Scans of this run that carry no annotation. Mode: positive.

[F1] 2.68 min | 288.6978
#m/z, интенсивность [%]
110.076, 100
223.158, 87
178.138, 70
116.071, 26
251.153, 25
224.166, 16
233.136, 14
86.103, 12
70.072, 9
139.063, 9
225.166, 9
206.144, 9
126.091, 8
150.083, 8

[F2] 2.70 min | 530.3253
#m/z, интенсивность [%]
229.159, 100
155.086, 19
383.232, 12
127.093, 11
286.178, 11
230.162, 10
217.137, 10
120.084, 9
284.142, 8
302.151, 8
70.068, 5
183.156, 4
245.132, 4
274.164, 4

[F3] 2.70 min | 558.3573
#m/z, интенсивность [%]
360.194, 100
263.143, 75
361.197, 15
264.147, 13
171.157, 7
199.149, 5
230.156, 4
362.199, 4
70.068, 4
265.151, 4
213.130, 3
167.128, 3
166.089, 3
327.214, 3

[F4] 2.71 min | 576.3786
#m/z, интенсивность [%]
251.155, 100
183.152, 80
223.159, 64
211.146, 63
326.209, 36
110.073, 30
229.159, 27
217.128, 25
327.217, 17
224.158, 13
374.215, 13
148.075, 12
86.091, 11
178.147, 11

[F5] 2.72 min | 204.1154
#m/z, интенсивность [%]
159.070, 100
172.080, 39
162.060, 32
158.058, 20
186.090, 16
130.070, 15
144.048, 14
202.127, 14
173.080, 8
175.063, 8
160.081, 8
129.065, 7
68.017, 6
116.057, 6

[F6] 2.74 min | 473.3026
#m/z, интенсивность [%]
229.159, 100
217.136, 25
218.138, 11
245.134, 11
183.152, 10
120.087, 10
70.070, 8
230.159, 7
376.224, 5
346.153, 4
118.049, 4
215.149, 4
148.071, 3
363.247, 3

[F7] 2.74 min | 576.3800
#m/z, интенсивность [%]
223.159, 100
183.155, 82
251.157, 73
211.149, 53
326.209, 45
229.160, 36
178.138, 27
212.148, 20
184.159, 17
348.196, 16
230.158, 16
330.191, 16
206.131, 13
319.219, 12

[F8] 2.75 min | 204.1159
#m/z, интенсивность [%]
159.073, 100
202.124, 46
160.075, 36
158.064, 21
172.081, 10
130.070, 9
104.064, 6
143.068, 6
116.056, 6
186.099, 5
145.057, 5
162.057, 5
118.043, 5
187.063, 5

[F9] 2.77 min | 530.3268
#m/z, интенсивность [%]
229.160, 100
155.086, 30
127.091, 17
230.162, 11
217.139, 8
383.234, 7
286.180, 6
120.085, 5
245.134, 5
284.145, 5
302.155, 4
70.068, 3
274.159, 3
384.232, 2

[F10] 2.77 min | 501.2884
#m/z, интенсивность [%]
230.115, 100
213.092, 45
337.225, 40
155.087, 33
183.152, 31
136.080, 28
217.138, 27
233.133, 25
229.102, 23
261.130, 19
70.069, 17
184.082, 14
252.136, 13
338.230, 12

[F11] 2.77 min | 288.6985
#m/z, интенсивность [%]
110.075, 100
178.136, 79
223.157, 66
116.070, 27
70.068, 20
179.141, 17
224.160, 10
234.132, 10
251.155, 10
86.097, 8
149.108, 7
121.043, 6
274.211, 5
275.246, 5

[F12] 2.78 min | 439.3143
#m/z, интенсивность [%]
229.159, 100
326.212, 91
211.146, 30
183.153, 25
70.066, 18
327.216, 17
230.164, 14
213.126, 9
98.065, 9
245.132, 7
86.102, 7
251.146, 6
116.074, 5
252.147, 5

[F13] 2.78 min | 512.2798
#m/z, интенсивность [%]
136.079, 100
233.136, 44
261.121, 42
217.137, 41
359.209, 38
218.141, 38
502.264, 23
407.220, 21
147.044, 19
91.058, 18
421.182, 15
235.116, 14
387.205, 13
501.284, 13

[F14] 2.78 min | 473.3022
#m/z, интенсивность [%]
229.159, 100
217.142, 27
245.130, 13
263.145, 12
230.162, 8
183.155, 7
190.092, 6
227.125, 5
111.091, 5
324.124, 5
376.215, 4
148.052, 4
183.091, 4
215.141, 4

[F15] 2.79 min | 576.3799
#m/z, интенсивность [%]
211.150, 100
251.154, 88
183.150, 55
223.160, 45
326.207, 28
110.074, 25
224.157, 23
178.143, 19
217.133, 14
229.158, 13
461.295, 12
212.149, 12
116.074, 9
138.066, 9

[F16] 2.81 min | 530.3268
#m/z, интенсивность [%]
229.160, 100
155.085, 30
127.091, 19
230.162, 10
284.143, 7
302.155, 5
217.136, 4
70.069, 3
183.153, 3
120.085, 3
274.160, 3
156.086, 2
376.226, 2
245.130, 2

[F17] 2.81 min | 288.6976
#m/z, интенсивность [%]
110.074, 100
223.159, 54
178.139, 52
251.149, 26
270.193, 25
116.075, 23
206.048, 17
86.097, 16
122.072, 16
161.110, 16
251.035, 15
135.093, 13
117.082, 12
220.150, 12

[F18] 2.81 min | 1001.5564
#m/z, интенсивность [%]
337.226, 100
365.220, 100
594.329, 74
230.120, 64
252.139, 40
155.082, 37
261.126, 31
233.132, 27
512.287, 26
366.225, 21
229.160, 21
183.156, 19
390.188, 19
408.197, 18

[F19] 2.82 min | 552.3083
#m/z, интенсивность [%]
439.197, 100
440.203, 39
229.161, 26
342.143, 25
296.149, 18
211.141, 13
195.078, 12
411.204, 12
337.222, 10
183.162, 9
265.073, 7
471.056, 7
321.090, 7
394.686, 7

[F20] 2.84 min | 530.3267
#m/z, интенсивность [%]
229.160, 100
155.085, 30
127.090, 19
230.161, 11
284.143, 7
302.152, 4
217.137, 4
274.158, 4
156.089, 3
70.067, 3
245.131, 3
120.084, 3
183.156, 3
376.230, 3

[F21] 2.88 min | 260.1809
#m/z, интенсивность [%]
175.065, 100
159.074, 40
186.091, 29
146.067, 19
158.062, 19
147.073, 16
184.079, 14
198.084, 14
171.065, 12
176.073, 11
189.073, 10
223.152, 10
188.145, 9
190.100, 9

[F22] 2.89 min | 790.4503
#m/z, интенсивность [%]
383.236, 100
229.156, 58
286.179, 31
287.175, 29
155.084, 26
120.080, 19
531.307, 17
127.095, 16
408.197, 13
233.126, 13
261.122, 13
530.288, 13
217.146, 11
388.165, 10

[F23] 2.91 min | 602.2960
#m/z, интенсивность [%]
217.139, 100
340.135, 44
245.133, 39
360.193, 33
263.143, 32
257.101, 21
243.088, 20
70.066, 18
246.136, 17
218.141, 16
312.141, 15
167.078, 14
116.077, 13
342.136, 12

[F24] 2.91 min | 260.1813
#m/z, интенсивность [%]
172.079, 100
175.065, 98
188.072, 75
120.082, 56
147.068, 55
159.074, 55
158.066, 47
242.160, 45
186.095, 42
144.053, 36
86.097, 35
133.051, 31
166.107, 30
176.074, 30

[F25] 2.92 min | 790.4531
#m/z, интенсивность [%]
229.157, 100
383.233, 98
286.178, 30
261.130, 30
384.234, 24
155.086, 18
233.133, 17
127.094, 16
217.134, 15
245.130, 15
530.292, 15
136.080, 10
408.199, 9
562.261, 9

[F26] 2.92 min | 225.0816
#m/z, интенсивность [%]
179.065, 100
207.061, 44
152.051, 14
180.063, 13
153.044, 12
181.081, 8
206.066, 4
171.054, 4
172.075, 4
209.069, 4
170.074, 3
178.974, 2

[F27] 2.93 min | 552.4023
#m/z, интенсивность [%]
229.158, 100
183.154, 36
211.150, 30
230.161, 24
324.233, 19
552.400, 14
184.154, 13
326.216, 11
86.097, 10
322.173, 10
420.145, 10
69.078, 9
70.072, 9
348.148, 9

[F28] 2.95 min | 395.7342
#m/z, интенсивность [%]
136.079, 100
217.134, 82
233.133, 71
261.126, 71
120.087, 66
245.132, 38
119.049, 34
70.068, 25
284.145, 22
302.154, 20
273.114, 18
127.091, 15
169.136, 15
318.165, 11

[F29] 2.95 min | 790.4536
#m/z, интенсивность [%]
383.233, 100
229.160, 60
286.179, 31
261.127, 26
233.131, 15
155.086, 15
384.236, 14
530.300, 14
120.087, 14
245.134, 12
408.197, 12
136.079, 10
390.182, 9
217.139, 8

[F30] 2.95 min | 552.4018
#m/z, интенсивность [%]
229.158, 100
211.148, 55
183.150, 20
324.237, 13
230.159, 12
86.097, 8
212.148, 7
325.229, 7
342.253, 6
439.283, 6
155.154, 5
271.725, 5
394.040, 5
330.988, 5

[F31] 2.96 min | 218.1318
#m/z, интенсивность [%]
159.072, 100
175.069, 60
158.064, 36
184.084, 32
176.075, 24
186.096, 23
160.078, 22
117.054, 22
130.073, 21
170.091, 17
116.056, 17
103.059, 16
120.050, 16
174.070, 16

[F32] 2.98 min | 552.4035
#m/z, интенсивность [%]
229.158, 100
211.147, 77
183.154, 20
324.232, 13
230.163, 8
342.243, 6
325.238, 6
70.070, 5
212.146, 4
167.152, 4
193.136, 4
421.289, 3
255.177, 3
231.164, 3

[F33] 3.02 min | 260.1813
#m/z, интенсивность [%]
175.067, 100
159.071, 52
176.070, 32
146.065, 30
147.071, 26
186.091, 24
130.067, 15
258.151, 14
172.074, 12
173.083, 10
190.083, 10
198.086, 8
161.059, 8
188.077, 8

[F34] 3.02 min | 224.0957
#m/z, интенсивность [%]
179.064, 100
207.059, 54
180.067, 27
181.080, 11
170.064, 10
153.049, 9
152.053, 8
178.029, 7
197.079, 7
208.068, 6
154.055, 4
182.083, 4
196.097, 3
130.037, 2

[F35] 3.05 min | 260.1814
#m/z, интенсивность [%]
175.066, 100
159.074, 42
147.072, 30
146.062, 29
176.077, 29
158.063, 28
186.090, 28
172.085, 21
162.055, 21
189.082, 16
198.093, 15
188.075, 14
170.066, 11
174.079, 10

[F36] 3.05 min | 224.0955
#m/z, интенсивность [%]
179.063, 100
207.060, 54
180.065, 19
197.074, 14
152.053, 12
172.058, 5
208.060, 5
181.075, 4
154.052, 4
167.070, 4
183.082, 4
171.056, 4
130.044, 3
195.081, 3

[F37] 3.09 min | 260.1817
#m/z, интенсивность [%]
175.066, 100
159.071, 23
146.064, 20
147.066, 17
188.073, 15
186.098, 9
158.063, 8
176.074, 8
160.075, 8
189.069, 8
163.060, 7
172.075, 7
215.131, 6
190.109, 5

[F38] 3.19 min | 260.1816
#m/z, интенсивность [%]
159.070, 100
175.068, 92
162.059, 40
172.079, 37
146.064, 23
188.073, 21
186.090, 19
176.072, 16
187.108, 16
147.072, 15
160.077, 12
198.092, 10
214.128, 10
184.080, 9

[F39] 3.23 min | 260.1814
#m/z, интенсивность [%]
175.066, 100
159.070, 77
188.075, 31
176.068, 23
147.071, 22
186.097, 20
189.076, 17
172.080, 10
146.060, 9
162.055, 9
177.077, 7
158.065, 6
214.122, 5
183.066, 5

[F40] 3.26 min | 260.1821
#m/z, интенсивность [%]
175.067, 100
159.071, 91
188.074, 53
147.071, 35
186.093, 32
189.075, 31
146.062, 30
162.059, 24
130.067, 23
160.076, 19
172.081, 18
176.075, 14
158.060, 13
198.092, 13

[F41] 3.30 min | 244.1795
#m/z, интенсивность [%]
244.175, 100
159.069, 56
172.080, 33
242.163, 27
175.067, 19
174.096, 17
156.076, 13
158.057, 12
226.132, 11
173.088, 11
130.073, 10
98.067, 10
210.093, 10
160.075, 9

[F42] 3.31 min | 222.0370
#m/z, интенсивность [%]
179.061, 100
207.059, 29
197.079, 11
117.959, 6
176.018, 5
153.056, 5
128.052, 4
152.049, 4
207.248, 4
87.064, 4

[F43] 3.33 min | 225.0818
#m/z, интенсивность [%]
179.064, 100
207.058, 37
180.066, 21
208.061, 7
171.058, 5
152.053, 5
197.077, 4
153.051, 4
170.064, 2
181.079, 2
128.052, 2
129.048, 2
102.037, 1
198.079, 1

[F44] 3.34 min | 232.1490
#m/z, интенсивность [%]
159.071, 100
186.094, 61
175.067, 34
172.078, 30
160.073, 26
89.043, 16
162.060, 16
144.045, 14
163.057, 13
173.090, 13
187.097, 11
158.066, 9
185.088, 9
145.049, 8

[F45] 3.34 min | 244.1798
#m/z, интенсивность [%]
159.069, 100
162.057, 24
212.112, 23
186.055, 20
172.079, 14
242.153, 12
184.075, 10
146.057, 8
160.075, 7
185.093, 7
187.080, 7
200.107, 7
226.103, 7
173.079, 6

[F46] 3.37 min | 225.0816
#m/z, интенсивность [%]
179.064, 100
207.059, 36
152.054, 13
180.064, 11
197.075, 6
153.047, 5
128.053, 4
170.062, 4
208.064, 4
171.058, 3
178.057, 3
181.073, 2
130.041, 2
167.796, 2

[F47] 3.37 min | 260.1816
#m/z, интенсивность [%]
175.067, 100
159.071, 57
186.088, 41
176.069, 23
188.074, 22
172.080, 21
162.058, 21
146.063, 20
198.100, 20
147.070, 19
158.064, 18
258.160, 12
242.163, 9
144.046, 9

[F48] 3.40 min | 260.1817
#m/z, интенсивность [%]
175.065, 100
159.070, 43
186.092, 29
147.070, 19
146.063, 15
188.072, 13
162.059, 13
160.077, 13
172.077, 11
158.063, 11
176.069, 10
133.056, 8
202.087, 6
187.098, 5

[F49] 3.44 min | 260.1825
#m/z, интенсивность [%]
175.067, 100
159.072, 61
188.074, 28
162.059, 27
176.069, 22
172.080, 18
186.090, 17
158.066, 14
189.082, 13
146.062, 10
258.152, 10
160.072, 8
147.066, 8
173.086, 7

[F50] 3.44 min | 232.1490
#m/z, интенсивность [%]
175.065, 100
159.069, 37
147.069, 27
188.072, 25
190.082, 20
176.066, 14
148.067, 14
230.138, 13
158.065, 12
189.072, 12
166.880, 10
120.045, 9
146.069, 8
219.076, 8

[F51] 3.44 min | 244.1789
#m/z, интенсивность [%]
159.070, 100
184.079, 49
172.082, 34
175.064, 30
242.162, 29
185.081, 27
186.057, 25
212.103, 24
183.074, 20
156.172, 16
167.185, 16
169.078, 16
197.089, 16
176.069, 13

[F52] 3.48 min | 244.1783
#m/z, интенсивность [%]
159.071, 100
160.075, 28
175.068, 24
185.087, 18
172.081, 16
242.162, 14
173.091, 14
186.098, 11
188.075, 11
164.019, 10
158.062, 10
174.054, 9
197.089, 9
184.080, 8

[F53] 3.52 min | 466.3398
#m/z, интенсивность [%]
412.285, 100
337.258, 88
227.152, 49
319.249, 47
241.197, 26
159.119, 20
211.155, 20
228.165, 19
213.161, 19
250.147, 19
309.253, 18
338.257, 18
413.296, 17
239.185, 16

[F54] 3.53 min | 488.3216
#m/z, интенсивность [%]
413.262, 100
260.166, 77
161.125, 65
200.080, 65
175.065, 60
362.033, 60
267.058, 52
366.144, 52
86.097, 48
244.169, 46
368.172, 42
471.294, 42
245.171, 40
213.172, 38

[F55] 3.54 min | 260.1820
#m/z, интенсивность [%]
175.067, 100
159.072, 64
186.092, 23
188.072, 19
147.071, 16
162.059, 15
146.065, 13
172.082, 12
160.074, 11
176.068, 10
258.151, 8
158.059, 7
144.049, 7
130.066, 6

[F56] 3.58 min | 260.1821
#m/z, интенсивность [%]
175.067, 100
159.071, 75
147.071, 25
186.091, 25
188.074, 22
162.058, 22
176.071, 18
172.078, 18
160.076, 15
158.063, 13
146.063, 12
130.067, 10
258.153, 10
198.093, 9

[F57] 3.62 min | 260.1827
#m/z, интенсивность [%]
175.066, 100
159.071, 59
186.095, 23
188.076, 23
172.080, 21
147.069, 21
176.073, 16
158.063, 15
146.062, 14
160.075, 14
162.057, 9
200.102, 6
258.152, 6
130.069, 6

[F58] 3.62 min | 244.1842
#m/z, интенсивность [%]
159.070, 100
242.154, 23
185.089, 22
184.079, 17
172.078, 12
160.074, 11
175.066, 10
146.065, 8
145.057, 7
196.088, 5
143.068, 5
173.080, 5
186.069, 5
130.069, 4

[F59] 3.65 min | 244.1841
#m/z, интенсивность [%]
159.071, 100
172.080, 60
186.091, 36
160.076, 28
184.078, 27
185.087, 21
162.059, 15
242.159, 14
158.066, 10
173.089, 9
200.107, 7
130.069, 7
175.072, 7
174.083, 6

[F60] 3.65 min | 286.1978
#m/z, интенсивность [%]
184.082, 100
159.070, 85
270.184, 70
186.092, 49
175.067, 36
172.075, 31
160.085, 29
198.097, 27
140.057, 21
183.069, 19
162.056, 16
142.071, 14
187.063, 14
271.185, 14

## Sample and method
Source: Pseudomonas aeruginosa
MS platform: microTOF LC
Run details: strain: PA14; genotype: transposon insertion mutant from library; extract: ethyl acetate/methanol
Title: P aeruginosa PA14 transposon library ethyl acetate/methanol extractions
